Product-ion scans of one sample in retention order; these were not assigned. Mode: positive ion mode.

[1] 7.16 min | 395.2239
Strong: m/z 116.970 118.977 126.967 130.998 144.994 156.980 158.995 164.996 167.037 170.994 173.009 174.990 176.984 185.008 186.980 187.027 189.007 191.002 199.024 211.079 213.042 313.165

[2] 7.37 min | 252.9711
Strong: m/z 115.964 117.959
Medium: m/z 92.944 96.937 115.012 116.968 118.972 119.953 126.960 126.991 133.973 140.992 149.133 156.987 164.023 172.986 194.947 207.885 226.896 230.856 231.939 232.866

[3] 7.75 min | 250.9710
Strong: m/z 115.959 133.970
Medium: m/z 92.940 113.965 114.960 116.962 117.958 131.974 134.972 140.005 147.082 150.096 165.913 167.917 185.867 186.944 188.019 190.933 191.075 195.914 209.950 226.893

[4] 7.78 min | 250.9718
Strong: m/z 115.959
Medium: m/z 113.965 114.963 114.982 116.964 117.957 133.968 165.982 167.915 170.003 172.921 185.927 190.926 191.070 193.023 203.937 211.984
Weak: m/z 132.974 152.956 158.924 179.006 208.939

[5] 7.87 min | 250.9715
Strong: m/z 115.958 133.969
Medium: m/z 95.079 113.963 114.964 116.960 120.906 128.983 132.971 134.018 151.990 152.954 155.974 156.893 168.947 170.870 174.896 208.040 211.857 211.952 216.886 218.102

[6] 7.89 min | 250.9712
Strong: m/z 115.959 133.969
Medium: m/z 97.938 97.970 113.963 114.959 117.960 124.996 129.071 131.973 152.947 154.016 167.941 187.931 190.104 199.848 203.873 205.916 208.126 208.973 211.874 247.044

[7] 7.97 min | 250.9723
Strong: m/z 115.959
Medium: m/z 97.992 113.962 116.961 117.959 131.977 133.968 137.010 138.969 139.885 143.039 145.021 149.907 162.875 169.918 170.958 185.927 190.938 201.867 203.938 207.087 209.954

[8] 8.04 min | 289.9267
Strong: m/z 115.958 133.971
Medium: m/z 121.113 127.889 131.973 131.999 137.919 152.995 157.900 162.991 174.899 178.929 185.931 189.879 190.872 202.891 213.013 226.891 227.953 230.890 237.907 255.917

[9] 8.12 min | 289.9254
Strong: m/z 115.959 133.970
Medium: m/z 112.898 113.965 127.889 128.895 134.971 151.975 156.889 157.898 171.877 172.858 174.898 190.874 192.909 201.886 203.110 209.943 212.065 219.904 227.955 255.921

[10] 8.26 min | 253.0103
Strong: m/z 115.960 133.971
Medium: m/z 97.976 97.992 113.969 116.957 117.962 127.960 152.943 160.998 163.906 167.085 168.926 169.001 170.917 171.981 178.919 183.912 188.967 192.943 200.869 211.897

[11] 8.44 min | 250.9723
Strong: m/z 115.960 133.968
Medium: m/z 97.990 101.954 113.961 114.916 115.983 125.112 147.026 149.933 151.986 152.945 167.910 168.925 170.911 170.957 187.929 189.931 190.877 191.947 223.819 227.960

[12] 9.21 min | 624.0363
Strong: m/z 622.030
Medium: m/z 475.994 477.989 540.005 558.017
Weak: m/z 289.940 329.954 393.972 395.979 413.977 415.970 455.983 494.003 541.010 559.015 624.038

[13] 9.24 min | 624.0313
Strong: m/z 622.029
Medium: m/z 393.973 477.990 540.007 558.017
Weak: m/z 269.941 289.937 291.944 292.925 329.957 331.954 349.964 371.969 411.981 415.972 455.991 456.986 476.000 478.989 541.012 624.037

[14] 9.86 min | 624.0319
Strong: m/z 622.029
Medium: m/z 393.969 540.006
Weak: m/z 288.927 289.940 289.969 291.936 331.949 333.950 351.950 415.965 433.969 455.980 475.991 477.990 540.077 540.993 558.015

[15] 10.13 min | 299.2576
Strong: m/z 106.085 107.947 111.081 121.074 133.096 135.120 140.876 141.063 141.968 144.985 145.088 153.005 165.069 174.966 190.930 202.869 213.050 231.053 255.110 281.241 284.288 284.311

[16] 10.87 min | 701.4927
Strong: m/z 327.226 373.233
Medium: m/z 328.228 371.256 374.233 375.240
Weak: m/z 118.089 140.066 316.020 325.220 326.390 329.232 331.111 347.151 351.249 371.166 371.207 374.330 374.406 374.958 376.316 397.235

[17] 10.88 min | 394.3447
Strong: m/z 394.345
Medium: m/z 95.083 109.060 134.096 135.104 147.123 150.047 156.975 172.986 175.969 185.213 196.061 254.238 321.321 323.249 349.226 350.232 351.256 352.249 379.319 392.332 392.685

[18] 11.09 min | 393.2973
Strong: m/z 149.023
Medium: m/z 121.029 134.101 144.983 149.047 150.026 153.017 155.031 157.012 158.994 164.056 170.991 174.993 184.987 185.007 189.009 191.027 199.031 209.085 210.093 313.166 391.323

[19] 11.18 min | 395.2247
Strong: m/z 116.984 130.999 155.034 156.977 158.994 167.038 170.992 172.991 173.011 174.991 176.985 181.051 184.985 185.008 189.005 191.002 198.999 200.997 213.044 245.065 313.166 331.179

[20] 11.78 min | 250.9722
Strong: m/z 115.959 133.970
Medium: m/z 113.963 114.961 116.960 117.957 119.987 127.864 137.886 138.890 139.972 142.986 163.848 177.878 180.910 183.093 189.860 191.895 202.980 209.022 225.866 231.812

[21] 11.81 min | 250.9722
Strong: m/z 115.960 133.969
Medium: m/z 97.992 113.964 114.962 116.960 117.959 118.966 123.985 128.934 132.967 153.900 153.929 162.915 167.177 167.915 171.963 180.088 208.886 208.942 221.920 231.851

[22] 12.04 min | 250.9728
Strong: m/z 115.958 133.970
Medium: m/z 78.055 113.969 117.960 130.984 134.970 150.907 152.947 156.893 167.915 169.907 170.957 174.898 177.916 188.967 190.938 192.132 199.924 200.885 203.944 225.861

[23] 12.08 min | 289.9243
Strong: m/z 113.964 115.959 133.970
Medium: m/z 114.965 116.943 127.886 128.873 131.971 137.969 157.895 165.040 170.045 172.865 174.906 190.916 202.899 208.880 209.947 217.905 226.888 231.912 264.885

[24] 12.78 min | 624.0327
Strong: m/z 622.028
Medium: m/z 393.972 477.991 540.003 558.019
Weak: m/z 265.945 289.950 311.958 329.961 331.955 353.960 391.971 394.974 413.981 415.975 455.996 475.991 478.992 541.001 624.024

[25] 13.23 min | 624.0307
Strong: m/z 622.028
Medium: m/z 351.963 455.985 540.003
Weak: m/z 125.989 291.942 311.950 331.958 349.971 373.969 393.969 413.974 414.987 415.971 475.990 477.990 541.004 558.014 622.147 624.036

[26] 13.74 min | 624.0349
Strong: m/z 622.029
Medium: m/z 393.971 475.994 477.987 540.003
Weak: m/z 247.927 289.940 290.930 311.937 331.949 333.953 351.960 371.966 395.968 413.968 455.984 479.000 541.012 558.020 599.888 622.137 624.041

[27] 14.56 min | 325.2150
Strong: m/z 323.195 325.213
Medium: m/z 98.966 106.076 111.080 112.089 145.016 164.151 166.087 171.120 181.093 184.992 206.082 215.889 216.886 221.178 244.887 251.902 285.287 303.206 305.259 323.153

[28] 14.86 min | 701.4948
Strong: m/z 327.226 373.234
Medium: m/z 328.232 329.234 371.159 371.253 374.238 375.242
Weak: m/z 170.787 171.804 195.953 218.999 313.161 325.214 346.230 349.175 351.250 371.221 372.167 372.264 373.159 537.266

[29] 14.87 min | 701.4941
Strong: m/z 327.227 328.234 373.232 374.236
Medium: m/z 327.270 351.246 371.159 371.243 372.258 374.290
Weak: m/z 119.083 148.976 151.862 184.077 271.104 357.220 371.193 372.233 374.157 375.225 375.245 425.228

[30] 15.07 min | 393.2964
Strong: m/z 149.023 174.987
Medium: m/z 50.970 105.071 116.969 128.983 130.999 134.096 150.027 173.008 184.980 193.156 195.069 199.023 206.115 215.057 217.056 267.061 284.163 331.176 347.897 379.315

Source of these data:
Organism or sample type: Homo sapiens
Mass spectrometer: maXis
Study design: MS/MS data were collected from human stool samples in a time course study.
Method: maXis instrument, MS/MS
Material: stool
Project: Human Stool Study from Human Stool
MassIVE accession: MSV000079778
